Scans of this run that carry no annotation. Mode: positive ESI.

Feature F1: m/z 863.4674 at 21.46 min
20-100%: 863.4668	181.0343 | 0-20%: 847.4347	147.1237	83.0537	795.5274	848.4409	479.2488	182.0382	796.5315	549.2921	98.9893

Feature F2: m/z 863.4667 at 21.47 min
20-100%: 863.4670	181.0344 | 0-20%: 847.4354	147.1243	83.0536	795.5301	479.2499	549.2919	182.0384	848.4396	369.1976	796.5308	98.9891	151.0227	861.6837

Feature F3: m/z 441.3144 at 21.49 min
20-100%: 441.3148 | 0-20%: 315.1704	130.1656	171.0126	316.1731	439.3723

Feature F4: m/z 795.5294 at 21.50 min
20-100%: 795.5287 | 0-20%: 493.2955	491.2796	67.0577	81.0741	91.0590	61.0322	85.0327	95.0906	494.3003	545.3297	441.3150	97.0339	73.0324	93.0745	79.0590	69.0372	489.2627	543.3134

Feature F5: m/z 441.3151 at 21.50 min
20-100%: 441.3143 | 0-20%: 315.1701	130.1658	316.1743

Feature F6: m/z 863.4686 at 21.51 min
20-100%: 863.4662	181.0342 | 0-20%: 795.5281	796.5309	847.4362	83.0532	797.5349	147.1243	479.2512

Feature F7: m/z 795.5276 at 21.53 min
20-100%: 795.5282 | 0-20%: 489.2636	91.0588	493.2940	81.0742	85.0330	73.0325	97.0337	79.0584	491.2797	441.3151	93.0744	547.3436	67.0579	95.0900	69.0374

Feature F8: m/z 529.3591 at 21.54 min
20-100%: 293.1385	529.3594 | 0-20%: 294.1422	311.1488	275.1272

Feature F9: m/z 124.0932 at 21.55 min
20-100%: 124.0931	122.1024 | 0-20%: 83.0649	106.0709	77.0428

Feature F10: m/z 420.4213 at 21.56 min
20-100%: 151.1036	89.0642	133.0922	347.3297 | 0-20%: 85.1057	71.0900	149.0304	418.3899	348.3331	152.1072	127.1542

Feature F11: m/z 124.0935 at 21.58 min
20-100%: 124.0931	122.1025 | 0-20%: 83.0648	106.0702	107.0789	62.9326	77.0430	64.9308

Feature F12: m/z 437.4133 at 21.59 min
20-100%: 437.4130 | 0-20%: 435.3957

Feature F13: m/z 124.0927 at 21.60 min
20-100%: 124.0931	122.1027 | 0-20%: 83.0649	106.0703	107.0779	79.0586	64.9306	77.0429

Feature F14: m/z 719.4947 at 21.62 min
20-100%: 719.4941 | 0-20%: 491.2792	469.2946	97.0333	73.0321

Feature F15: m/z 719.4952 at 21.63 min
20-100%: 719.4955 | 0-20%: 491.2799	469.2954	492.2827	79.0588	470.2983	85.0334	81.0743	73.0321

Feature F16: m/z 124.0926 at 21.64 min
20-100%: 124.0931	122.1025 | 0-20%: 83.0648	82.0697	64.9312	77.0426	62.9325	79.0582

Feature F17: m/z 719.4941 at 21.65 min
20-100%: 719.4948 | 0-20%: 491.2798	469.2955	85.0331	492.2837	73.0322	97.0330	93.0749	69.0372	101.0286	79.0580	81.0740	94.0700	91.0587	470.2982

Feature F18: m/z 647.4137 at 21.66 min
20-100%: 647.4147 | 0-20%: 579.4221	580.4254

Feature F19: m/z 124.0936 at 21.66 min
20-100%: 124.0931	122.1026 | 0-20%: 83.0648	79.0582	77.0434	64.9307	62.9326	82.0695

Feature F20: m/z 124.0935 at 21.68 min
20-100%: 124.0933	122.1026 | 0-20%: 83.0649	106.0705	82.0695	121.0944	77.0427

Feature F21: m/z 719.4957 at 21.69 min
20-100%: 719.4940 | 0-20%: 491.2781	469.2939	492.2823	94.0700	97.0331	67.0581

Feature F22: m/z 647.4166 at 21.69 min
20-100%: 647.4157 | 0-20%: 579.4225

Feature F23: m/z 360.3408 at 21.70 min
20-100%: 360.3406	162.0991	149.0905 | 0-20%: 176.1157	163.1051	106.0706	150.0969	204.1473	90.9816	148.0827	190.1313

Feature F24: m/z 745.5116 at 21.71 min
20-100%: 745.5106 | 0-20%: 491.2790	495.3100	492.2836	97.0342	93.0745	85.0332	73.0324	496.3125	122.1032	69.0372

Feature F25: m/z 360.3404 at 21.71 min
20-100%: 360.3399	149.0904 | 0-20%: 162.0990	106.0704	176.1155	150.0972	163.1033	218.1627	90.9814	158.9708	148.0826	190.1320

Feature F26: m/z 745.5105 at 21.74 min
20-100%: 745.5107 | 0-20%: 491.2788	495.3123	97.0337	85.0325	93.0751	73.0325	81.0735	79.0584	492.2829	95.0903	69.0373	91.0591	381.3490	69.0738	77.0429	91.0441	105.0751

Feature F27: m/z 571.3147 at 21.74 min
20-100%: 571.3146 | 0-20%: 569.4743

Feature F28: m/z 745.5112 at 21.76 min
20-100%: 745.5108 | 0-20%: 491.2786	495.3122	381.3481	492.2837	93.0749	79.0580	97.0332	95.0908

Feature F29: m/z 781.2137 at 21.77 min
20-100%: 781.2127 | 0-20%: 441.3127

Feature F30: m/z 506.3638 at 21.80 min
20-100%: 337.2485	459.3613	506.3633	123.1231	338.2518 | 0-20%: 81.0740	460.3653	461.3414	504.4644	96.0229	79.0586

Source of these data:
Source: Pseudo-nitzschia multistriata
Instrument: Bruker Daltonics maXis series
Material: cell pellet endo-metabolites
Medium: artificial sea water
Data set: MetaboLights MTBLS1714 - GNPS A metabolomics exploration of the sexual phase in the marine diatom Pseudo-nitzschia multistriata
